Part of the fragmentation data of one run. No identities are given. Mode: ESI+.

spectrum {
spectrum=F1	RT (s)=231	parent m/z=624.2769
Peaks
86.0968  3
173.1284  3
199.1081  4
201.1238  3
227.1025  7
277.1186  4
392.1822  7
477.9901  4
540.0061  10
558.0144  4
622.0290  100
}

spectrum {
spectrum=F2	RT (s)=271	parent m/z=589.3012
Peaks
86.0963  3
183.1489  4
211.1437  6
229.1552  8
343.1659  100
344.1707  21
466.2343  8
467.2419  7
}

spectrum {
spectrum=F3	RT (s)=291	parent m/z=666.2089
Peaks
525.1317  49
526.1403  16
527.1293  25
528.1205  91
529.1237  45
530.1210  52
531.1241  25
545.1208  38
547.1164  17
575.1709  18
648.2011  88
649.2033  44
650.2006  46
666.2096  100
}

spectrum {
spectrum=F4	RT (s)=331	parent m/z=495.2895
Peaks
209.1282  4
261.1589  4
284.2356  3
302.1996  3
303.2054  3
368.2949  16
369.3001  5
413.3166  100
414.3200  32
415.3220  4
}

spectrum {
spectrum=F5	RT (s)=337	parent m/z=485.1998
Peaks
195.0655  20
209.0773  38
213.0733  25
281.0994  29
295.1156  84
296.1180  15
299.1111  55
300.1142  15
343.1935  14
381.1517  49
382.1546  15
385.1449  19
423.1519  12
485.1991  100
}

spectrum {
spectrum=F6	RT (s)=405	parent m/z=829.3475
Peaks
281.0990  7
295.1174  4
367.1381  5
381.1520  7
385.1485  5
453.1721  4
467.1899  11
471.1852  9
553.2253  8
557.2201  6
639.2626  6
643.2568  5
725.3050  5
829.3452  100
}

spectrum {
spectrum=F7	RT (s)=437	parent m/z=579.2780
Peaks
149.0223  5
176.9922  13
195.0028  19
230.9941  10
249.0051  10
301.1414  15
341.0501  7
353.2662  100
354.2690  20
395.2737  6
485.2044  6
487.2168  5
537.2498  8
579.2722  34
}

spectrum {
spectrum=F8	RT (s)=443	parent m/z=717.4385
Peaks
184.0759  5
359.2930  4
437.1195  2
555.3932  4
556.3795  3
601.2664  7
602.2585  5
717.4409  100
}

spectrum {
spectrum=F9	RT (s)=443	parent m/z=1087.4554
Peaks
367.1392  2
453.1749  2
553.2259  4
557.2208  2
601.2629  8
602.2646  2
639.2637  4
643.2505  3
725.3019  3
729.2994  2
811.3344  2
815.3358  2
897.3695  2
1087.4572  100
}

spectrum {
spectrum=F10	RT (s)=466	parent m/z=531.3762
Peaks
104.1071  18
176.9923  27
195.0031  29
198.9717  12
339.2914  18
404.2781  100
405.2805  31
437.2003  10
445.2694  15
447.2844  8
471.2892  7
473.3008  25
474.2984  7
531.3773  57
}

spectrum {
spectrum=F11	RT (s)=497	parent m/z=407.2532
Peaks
94.9893  5
98.9853  7
112.9991  59
155.0102  7
169.0257  100
373.2102  9
}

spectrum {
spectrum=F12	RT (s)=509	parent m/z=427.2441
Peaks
85.1018  5
109.1004  7
113.0000  89
137.1320  5
169.0264  88
170.0305  4
189.0162  7
301.1442  11
302.1538  4
313.2751  100
314.2763  25
425.2874  5
}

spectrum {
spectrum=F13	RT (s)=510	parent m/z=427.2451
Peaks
81.0696  5
95.0848  7
109.1008  5
113.0002  67
169.0262  82
171.0060  5
189.0164  7
239.2323  5
257.2462  6
301.1422  20
313.2736  100
314.2740  16
425.2888  8
427.2467  29
}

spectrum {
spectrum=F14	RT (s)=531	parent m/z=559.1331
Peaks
123.1185  6
198.9731  4
225.0616  3
357.0637  4
377.2438  2
422.4055  3
465.2357  6
486.4297  5
487.4258  3
557.2816  5
557.3762  7
559.1313  100
}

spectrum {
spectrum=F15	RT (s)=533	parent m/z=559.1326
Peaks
90.9795  2
123.1166  8
198.9740  5
223.0610  2
299.0689  4
300.0595  2
357.0712  2
358.0717  2
465.2373  9
486.4313  4
497.3578  4
557.2895  3
557.3772  8
559.1309  100
}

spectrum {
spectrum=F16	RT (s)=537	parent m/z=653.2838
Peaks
511.3351  12
512.3404  3
571.3611  100
572.3645  30
573.3651  7
651.2828  4
653.2878  3
}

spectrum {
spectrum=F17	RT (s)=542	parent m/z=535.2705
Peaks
184.8906  2
282.2805  4
433.2019  2
435.2538  4
447.2184  2
463.2850  2
489.2343  3
506.2283  3
507.2792  6
508.2737  3
509.2904  2
515.2487  2
533.2579  3
535.2708  100
}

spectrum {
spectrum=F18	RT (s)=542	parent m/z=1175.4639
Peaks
587.2294  100
588.2330  37
589.2447  60
590.2476  20
591.2483  3
}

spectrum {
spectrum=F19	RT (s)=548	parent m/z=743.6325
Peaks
116.0708  5
184.0739  29
336.3233  4
380.3156  39
381.3186  9
439.3940  13
489.2367  5
681.4182  13
682.4148  16
685.4539  4
741.6082  10
743.6299  100
}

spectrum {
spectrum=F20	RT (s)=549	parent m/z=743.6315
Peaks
184.0735  47
380.3140  42
381.3239  11
383.2177  10
439.3943  8
681.4119  14
682.4048  12
683.4202  9
684.4358  5
741.6127  14
743.6315  100
}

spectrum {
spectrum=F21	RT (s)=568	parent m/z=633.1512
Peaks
145.0474  2
184.8884  1
223.0630  2
225.0624  2
355.0669  2
356.0761  2
357.0720  4
361.0290  3
631.4613  2
633.1484  100
}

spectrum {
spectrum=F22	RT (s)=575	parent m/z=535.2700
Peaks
184.8869  6
242.8481  4
282.2801  15
459.2483  3
507.2767  5
508.2763  4
532.2402  20
533.2505  23
535.2715  100
}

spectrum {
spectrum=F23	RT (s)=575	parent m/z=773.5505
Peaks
134.0469  8
180.0287  7
184.0741  100
198.0407  8
265.2160  8
312.2900  12
362.2327  12
363.2381  8
408.2353  9
425.2723  8
426.2519  7
755.5429  22
756.5436  9
773.5495  18
}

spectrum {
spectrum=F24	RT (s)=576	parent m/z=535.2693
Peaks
184.8897  7
282.2788  9
459.2430  3
476.2580  5
507.2721  6
532.2420  23
533.2535  16
535.2717  100
}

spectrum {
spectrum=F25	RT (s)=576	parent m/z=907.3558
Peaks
305.9798  1
907.3498  100
}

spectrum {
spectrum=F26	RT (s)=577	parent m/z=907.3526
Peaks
184.0724  1
216.9230  1
515.1960  1
907.3492  100
}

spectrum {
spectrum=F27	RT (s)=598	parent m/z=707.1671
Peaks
184.0736  20
184.8880  2
185.0751  2
223.0690  2
284.8164  2
356.0700  2
357.0716  3
359.0324  2
360.0300  1
705.3770  2
707.1685  100
}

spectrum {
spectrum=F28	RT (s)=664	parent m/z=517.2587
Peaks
80.9503  1
90.9773  2
137.0581  2
158.9635  2
216.9228  2
226.9554  1
461.2744  4
488.2209  10
489.2263  3
490.2707  1
499.2627  1
502.2343  3
515.3547  3
517.2596  100
}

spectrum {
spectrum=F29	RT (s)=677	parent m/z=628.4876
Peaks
90.9757  18
158.9634  25
216.9233  16
218.9188  13
226.9503  39
227.9550  4
325.2245  4
329.2455  6
560.5014  100
561.5064  36
562.5072  4
625.3071  5
626.3146  4
}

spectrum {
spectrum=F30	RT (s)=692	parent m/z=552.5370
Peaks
90.9771  7
121.1001  3
142.9373  3
158.9641  9
216.9216  8
226.9507  12
256.2644  5
266.2829  6
278.2849  100
279.2869  23
296.2957  16
297.3041  5
534.5275  4
550.6296  51
}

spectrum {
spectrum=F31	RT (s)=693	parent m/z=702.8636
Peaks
80.9483  4
90.9770  10
158.9642  26
200.9516  3
216.9235  6
226.9518  100
227.9552  5
294.9380  4
362.9268  12
430.9123  4
497.2581  4
557.1984  3
574.5164  3
634.4459  9
}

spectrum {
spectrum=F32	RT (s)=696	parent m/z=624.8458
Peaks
90.9766  7
158.9642  18
216.9234  18
218.9209  8
226.9526  41
294.9357  3
475.9894  4
477.9857  5
540.0005  10
558.0156  3
622.0284  100
623.0301  19
}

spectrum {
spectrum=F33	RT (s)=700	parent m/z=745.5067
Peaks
83.0603  100
84.0640  5
90.9765  4
158.9640  10
200.9526  9
216.9225  10
218.9193  3
226.9540  11
270.9778  5
336.9261  4
685.4359  9
}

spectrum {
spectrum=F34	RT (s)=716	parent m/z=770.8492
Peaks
158.9637  22
216.9221  3
226.9515  100
227.9526  3
294.9405  7
362.9261  25
430.9126  11
}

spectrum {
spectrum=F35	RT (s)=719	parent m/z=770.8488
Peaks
90.9770  5
158.9653  18
216.9221  4
226.9508  100
294.9401  10
296.9951  4
362.9263  25
430.9142  8
634.4467  6
702.6098  3
}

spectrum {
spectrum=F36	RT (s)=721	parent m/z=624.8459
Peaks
90.9767  9
158.9635  18
216.9216  18
218.9194  7
226.9516  43
477.9877  6
540.0073  10
540.9997  3
558.0125  5
622.0265  100
623.0288  14
}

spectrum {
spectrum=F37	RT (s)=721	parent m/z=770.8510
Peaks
90.9770  5
158.9641  18
226.9513  100
227.9550  3
294.9394  4
362.9234  17
430.9146  16
}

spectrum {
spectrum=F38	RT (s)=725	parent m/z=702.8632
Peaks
90.9774  6
158.9638  27
226.9514  100
227.9519  4
294.9407  8
362.9261  10
430.9146  6
}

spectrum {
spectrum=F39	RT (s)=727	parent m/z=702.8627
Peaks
90.9764  6
158.9643  21
226.9521  100
294.9378  4
362.9242  15
430.9145  4
}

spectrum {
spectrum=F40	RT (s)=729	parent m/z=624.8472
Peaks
90.9783  3
158.9643  18
216.9232  18
218.9214  6
226.9517  37
352.8936  4
393.9717  3
477.9964  5
540.0068  12
558.0169  3
622.0287  100
623.0305  9
}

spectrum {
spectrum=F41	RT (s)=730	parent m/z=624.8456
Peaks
90.9763  8
158.9644  25
200.9513  3
216.9230  27
218.9204  8
226.9516  52
352.8996  5
354.8890  4
415.9692  4
455.9841  3
539.9998  12
558.0211  5
622.0278  100
623.0342  10
}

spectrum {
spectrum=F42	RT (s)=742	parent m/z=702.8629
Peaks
90.9768  6
158.9641  23
226.9516  100
227.9547  4
294.9386  6
362.9268  16
430.9128  8
}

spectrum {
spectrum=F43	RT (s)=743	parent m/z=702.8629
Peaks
158.9634  31
184.0728  55
226.9527  100
227.9547  5
280.8986  9
294.9384  6
362.9281  12
430.9156  6
}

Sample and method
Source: Kyphosus
MS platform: maXis
Run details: method: polar C18, ESI positive, DDA, maXis HD; gut section: midgut 4; extract: 50% MeOH/H2O; material: gut digesta
Data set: Fishgut Samples from Kona June 2019
MassIVE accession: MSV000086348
